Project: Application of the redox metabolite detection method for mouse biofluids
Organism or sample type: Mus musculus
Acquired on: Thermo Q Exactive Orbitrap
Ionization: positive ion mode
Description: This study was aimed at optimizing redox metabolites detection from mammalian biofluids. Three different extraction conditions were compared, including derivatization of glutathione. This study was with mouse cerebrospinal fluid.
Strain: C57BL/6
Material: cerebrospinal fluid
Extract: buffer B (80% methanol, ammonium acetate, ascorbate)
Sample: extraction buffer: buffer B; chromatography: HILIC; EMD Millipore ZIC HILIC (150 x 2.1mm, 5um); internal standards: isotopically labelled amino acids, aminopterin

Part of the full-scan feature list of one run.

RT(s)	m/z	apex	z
8	74.080	1.7e5	-
10	75.102	1.3e5	-
19	74.096	6.7e7	1
28	74.114	1.8e5	-
29	74.080	1.1e5	-
31	74.096	5.5e7	1
40	74.094	2.4e5	-
42	128.953	5.8e5	-
49	74.096	4.4e7	1
52	130.159	3.2e6	-
55	74.079	1.2e5	-
63	74.099	2.9e5	-
64	74.096	3.8e7	-
76	135.101	5.4e5	-
91	135.101	4.8e5	-
94	74.096	2.2e7	-
108	74.098	1.6e5	-
112	74.096	2.1e7	-
114	610.183	1.3e5	1
117	449.348	1.6e6	1
117	393.285	1.0e6	1
117	421.317	6.9e5	1
117	376.259	4.4e5	1
117	304.175	3.0e5	1
118	74.096	1.9e7	-
118	237.196	3.2e5	-
118	421.145	2.2e5	-
118	332.206	2.0e5	1
118	449.176	1.2e5	-
118	416.373	9.8e4	-
121	74.096	1.4e7	-
126	125.015	1.1e6	-
126	264.180	1.2e5	-
126	236.149	1.0e5	-
128	113.060	2.9e5	-
128	219.122	2.0e5	-
128	198.039	1.7e5	-
129	248.076	5.0e5	1
129	365.300	2.1e5	1
129	338.144	9.5e4	-
